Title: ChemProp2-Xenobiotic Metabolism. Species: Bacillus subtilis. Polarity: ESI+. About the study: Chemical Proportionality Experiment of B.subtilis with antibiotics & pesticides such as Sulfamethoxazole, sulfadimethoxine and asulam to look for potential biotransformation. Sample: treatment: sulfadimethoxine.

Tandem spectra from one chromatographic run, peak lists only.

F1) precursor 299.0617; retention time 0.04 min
64.9146 9
73.0475 22
91.0578 24
97.9623 9
237.0177 9
268.9973 34
285.0283 100
299.0621 73

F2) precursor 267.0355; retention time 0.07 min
63.0731 10
73.0474 75
91.0578 100
156.0511 10
218.2463 58
229.0013 32
247.0129 10
252.9838 19
265.0208 22
267.0324 17

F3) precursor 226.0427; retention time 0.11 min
86.0605 14
198.1331 8
226.0428 100

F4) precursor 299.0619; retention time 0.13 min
73.0474 20
91.0578 21
174.9120 10
180.1781 13
258.1550 10
268.9969 33
283.0268 14
285.0285 100
289.7119 10
299.0622 83

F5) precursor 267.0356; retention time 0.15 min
73.0474 78
91.0579 100
229.0007 34
251.9698 10
252.9827 20
265.0226 14
267.0322 20

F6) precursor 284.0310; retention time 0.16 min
73.0471 21
75.0442 15
82.0554 9
91.0576 28
93.0541 13
252.1731 9
267.9969 21
269.9718 100
270.0009 41

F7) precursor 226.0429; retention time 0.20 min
71.9836 5
86.0604 8
170.1369 5
198.1319 8
226.0430 100

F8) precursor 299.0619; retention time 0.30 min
73.0474 25
88.0114 9
91.0577 22
120.1027 11
128.1525 13
169.8777 9
268.9971 33
283.0511 16
285.0280 100
299.0614 79

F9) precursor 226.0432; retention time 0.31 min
86.0603 14
87.0638 6
110.9622 5
226.0434 100

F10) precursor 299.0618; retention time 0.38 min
73.0472 20
87.0582 12
91.0576 34
227.0397 15
268.9948 36
283.0275 21
285.0291 93
299.0621 100

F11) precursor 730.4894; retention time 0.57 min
74.0971 100
147.1857 14
183.1624 88
185.1594 18
217.2601 3
292.2282 5
401.2935 2
403.2897 2

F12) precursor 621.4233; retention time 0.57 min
74.0971 100
147.1857 9
183.1624 55
185.1594 11

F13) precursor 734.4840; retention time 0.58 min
74.0971 100
147.1857 13
183.1624 49
184.1662 3
185.1594 47
294.2251 4

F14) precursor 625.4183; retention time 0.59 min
74.0971 100
75.1002 3
144.1441 2
147.1853 8
183.1622 26
185.1593 35
303.3289 4
314.2856 2

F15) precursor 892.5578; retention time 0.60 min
74.0971 73
147.1859 14
183.1624 100
185.1593 14
292.2275 5
401.2932 26
403.2896 14

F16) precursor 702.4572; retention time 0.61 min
74.0971 100
106.0252 5
147.1863 13
183.1624 89
185.1596 18
238.9194 5
255.0745 5
292.2271 7
298.2370 5
394.7159 5

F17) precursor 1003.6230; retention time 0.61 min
74.0971 67
112.9009 5
143.8494 6
147.1854 17
174.1962 5
183.1625 100
185.1593 34
219.1060 20
219.1315 13
401.2931 33
403.2937 27
789.2048 6
839.2698 8

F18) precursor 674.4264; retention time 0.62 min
74.0971 100
85.1138 3
147.1857 13
183.1623 80
185.1592 14
215.9539 3
292.2287 4

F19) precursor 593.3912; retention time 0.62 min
74.0971 100
147.1859 6
183.1624 45
185.1591 11
189.7904 5

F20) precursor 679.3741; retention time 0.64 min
74.0971 71
96.0784 10
132.0551 100
134.0523 17
165.1030 6
183.1621 22
185.1601 6
205.1443 9
241.1205 11
243.1178 6
350.1851 8
352.1851 7
434.2698 4
441.1538 5
469.1509 7

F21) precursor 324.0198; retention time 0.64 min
176.0947 3
191.0817 27
265.0273 3
282.9933 12
301.0038 100
319.0150 2
324.0197 3

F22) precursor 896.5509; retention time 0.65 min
74.0971 100
147.1854 19
183.1624 88
184.1653 6
185.1594 54
217.9639 17
292.2302 6
294.2245 8
303.3332 5
401.2914 8
403.2909 23
405.2870 8
591.9010 3

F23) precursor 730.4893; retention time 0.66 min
74.0971 100
147.1856 13
183.1624 91
185.1593 18
217.2424 2
292.2274 5
294.2249 3
401.2919 3
403.2912 2

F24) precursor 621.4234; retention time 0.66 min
74.0971 100
147.1857 10
183.1624 52
185.1594 11

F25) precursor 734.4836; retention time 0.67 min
74.0971 100
75.1003 4
147.1858 13
183.1626 51
184.1656 2
185.1594 49
294.2246 4

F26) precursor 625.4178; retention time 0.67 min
74.0971 100
75.1003 2
147.1852 7
183.1624 26
185.1592 35
303.3275 5

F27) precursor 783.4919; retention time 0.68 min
74.0970 97
98.8656 6
130.8295 6
147.1856 20
183.1626 100
185.1588 19
254.0034 7
303.3329 18
330.7483 7
401.2932 14
504.7661 7

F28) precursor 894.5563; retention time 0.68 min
74.0971 82
147.1857 16
183.1625 100
184.1654 4
185.1595 33
198.8822 2
271.7958 2
292.2283 7
294.2248 4
303.3246 3
401.2932 13
403.2911 22
405.2872 6

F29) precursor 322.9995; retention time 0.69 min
157.0423 6
184.9644 4
201.9907 3
202.9761 4
215.0920 3
215.9618 3
239.0481 5
241.0258 6
251.0509 3
257.0581 5
258.0529 18
259.0345 11
279.0198 4
282.0541 5
287.0241 4
291.0169 3
297.0560 4
300.0641 100
305.0333 64
305.0704 5
318.0755 10
323.0002 11

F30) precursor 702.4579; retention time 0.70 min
65.9756 4
74.0971 100
77.9917 4
147.1858 14
183.1625 90
185.1593 16
589.1141 5
667.4282 5

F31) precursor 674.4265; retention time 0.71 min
52.0498 3
74.0971 100
87.9708 3
135.0518 3
147.1858 13
183.1622 74
185.1593 16
221.1562 9
364.9665 3

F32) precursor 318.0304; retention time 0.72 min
57.0706 2
146.9408 3
157.0426 3
174.9363 4
192.9461 4
202.9312 6
220.0484 4
220.9415 29
238.9516 6
241.0265 4
249.0093 3
257.0581 4
258.0534 16
258.9936 3
259.0366 6
277.0039 19
282.0527 6
295.0144 4
300.0643 100
301.0035 6
318.0302 14

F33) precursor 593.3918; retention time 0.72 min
57.0701 5
74.0970 100
97.8902 5
147.1855 10
183.1624 58
185.1589 12
191.7686 6
193.9446 4
294.0055 5
318.2578 5
433.8481 5

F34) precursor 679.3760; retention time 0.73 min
64.9459 4
74.0971 74
88.0575 5
96.0791 8
97.8973 5
132.0552 100
132.1159 4
134.0524 17
183.1628 28
185.1596 8
205.1445 19
223.0993 7
241.1204 11
243.1177 6
350.1856 9
459.0017 5
508.3916 5

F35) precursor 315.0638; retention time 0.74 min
72.9380 28
89.9639 18
90.9480 19
117.9586 24
129.9952 34
132.0106 27
160.0057 18
173.0739 22
177.0319 20
191.0845 41
202.0268 25
203.0115 27
215.0289 18
219.0790 32
227.0480 49
243.0422 69
244.0743 54
245.0581 57
261.0533 21
271.0381 37
287.0688 32
289.0498 100

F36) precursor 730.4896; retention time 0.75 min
74.0971 100
147.1857 14
183.1624 84
185.1594 18
292.2283 5
401.2924 2

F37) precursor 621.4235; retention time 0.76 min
74.0971 100
147.1858 10
183.1624 53
185.1594 13

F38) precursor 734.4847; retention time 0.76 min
74.0971 100
75.1002 3
147.1857 15
183.1625 52
184.1653 3
185.1595 52
186.1627 2
221.7441 2
292.2273 2
294.2245 3

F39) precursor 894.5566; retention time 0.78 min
74.0971 85
147.1859 21
183.1625 100
184.1655 4
185.1594 34
217.2323 9
217.2577 3
292.2277 6
294.2240 7
303.3238 2
401.2940 16
403.2908 24
405.2886 4

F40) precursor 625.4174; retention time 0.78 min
74.0971 100
75.1003 3
147.1856 9
183.1624 23
185.1595 39

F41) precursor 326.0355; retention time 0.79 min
70.0658 2
165.1024 7
177.9718 4
187.9561 14
193.0974 2
205.9667 15
285.0087 11
303.0193 100
321.0298 2
326.0351 4

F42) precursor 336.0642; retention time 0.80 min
70.0658 2
165.1024 34
172.0058 2
193.0973 8
240.9911 2
251.0478 35
265.0272 9
267.0428 15
269.0583 100
283.0380 7
285.0532 8
292.0739 4
295.0376 27
313.0482 46
336.0641 3

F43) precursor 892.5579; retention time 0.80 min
74.0971 68
147.1858 13
183.1625 100
185.1592 16
292.2287 7
303.3420 2
401.2942 20
403.2909 13

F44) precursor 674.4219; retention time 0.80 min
74.0971 100
102.9132 4
107.0140 4
147.1851 9
160.8745 3
183.1625 95
185.1598 18
190.7795 3
252.2395 3
292.2264 3
419.3220 3

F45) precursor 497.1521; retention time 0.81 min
168.0141 3
177.1020 3
196.0093 2
221.7610 3
224.0031 3
247.0557 3
261.0337 3
263.0498 2
265.0653 3
275.0504 3
291.0454 4
293.0617 13
321.0563 100
344.0725 3
497.1519 12

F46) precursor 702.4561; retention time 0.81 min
74.0971 100
91.9563 4
147.1856 12
163.0188 4
183.1624 97
185.1600 18
304.8203 4

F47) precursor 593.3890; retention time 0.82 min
74.0971 100
147.1853 6
183.1626 45
185.1593 12
531.3575 5

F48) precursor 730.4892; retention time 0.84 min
74.0971 100
147.1857 13
183.1625 88
185.1595 18
292.2286 5
294.2247 3
401.2935 3
403.2907 3

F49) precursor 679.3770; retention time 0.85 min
59.0842 3
60.9074 3
73.0995 5
74.0971 68
96.0789 8
132.0552 100
134.0520 18
147.1850 5
183.1627 26
185.1593 7
205.1446 16
241.1207 14
243.1186 6
350.1875 7

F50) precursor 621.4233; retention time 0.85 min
74.0971 100
147.1857 10
183.1625 51
185.1595 13

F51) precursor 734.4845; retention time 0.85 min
74.0971 100
75.1002 3
147.1857 14
183.1625 55
184.1651 4
185.1595 47
294.2245 4
405.2885 3

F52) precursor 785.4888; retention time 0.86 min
74.0971 100
128.9346 6
147.1858 21
183.1624 97
185.1601 37
210.9551 5
291.3507 6
294.2251 7
403.2914 16
515.0234 6
523.6675 6

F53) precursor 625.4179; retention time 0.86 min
74.0971 100
75.1004 3
147.1860 10
183.1627 27
185.1595 33
186.1637 3
219.8536 2
219.8789 6
303.3416 2

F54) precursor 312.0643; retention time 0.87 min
72.9378 4
74.0971 4
101.9641 4
117.9589 6
156.9698 9
170.9853 6
184.9646 5
186.0214 5
186.9803 11
188.9958 17
202.9750 8
204.9908 21
213.0325 7
227.0479 30
241.0274 7
243.0429 33
245.0585 100
261.0535 23
268.0746 4
271.0377 14
289.0485 71
312.0643 4

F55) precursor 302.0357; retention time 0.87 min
69.0706 3
97.0652 2
98.0968 2
125.1076 9
176.9518 2
190.9309 3
198.0214 4
216.0318 3
221.9494 4
225.0322 8
233.0142 16
241.0477 2
243.0428 100
251.0253 3
261.0087 7
266.0590 3
279.0195 95
297.0300 19
302.0355 5

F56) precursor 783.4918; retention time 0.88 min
74.0971 92
117.9418 4
140.0630 4
147.1856 8
166.8986 4
177.9367 4
183.1624 100
185.1592 16
212.0242 4
266.1602 4
292.2296 5
401.2965 9
403.2905 7
461.0589 4

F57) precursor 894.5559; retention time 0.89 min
74.0971 83
147.1857 15
183.1625 100
185.1593 34
292.2300 9
294.2252 7
303.3191 3
401.2950 17
402.2946 3
403.2913 23
405.2877 3
811.3095 2

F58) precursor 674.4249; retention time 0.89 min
61.0090 3
74.0971 100
147.1858 9
183.1624 80
185.1591 15
225.8905 3
292.2296 3
625.0765 3

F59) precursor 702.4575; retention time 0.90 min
74.0971 100
92.8870 4
93.9708 3
107.0757 3
119.8924 4
147.1853 12
183.1625 88
185.1588 15
185.1766 4
292.2281 5

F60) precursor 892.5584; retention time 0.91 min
74.0971 66
147.1858 14
183.1625 100
185.1591 14
292.2286 9
294.2275 3
401.2932 20
403.2909 14

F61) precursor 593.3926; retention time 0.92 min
65.9787 4
74.0971 100
79.9010 4
100.0167 4
147.1856 8
183.1627 58
185.1592 14
304.8418 4
411.3160 5

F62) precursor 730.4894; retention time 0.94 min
74.0971 100
147.1858 14
183.1624 91
185.1594 16
292.2286 5
401.2948 3
403.2922 2

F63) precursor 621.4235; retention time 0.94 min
74.0971 100
147.1858 8
183.1624 50
185.1595 12
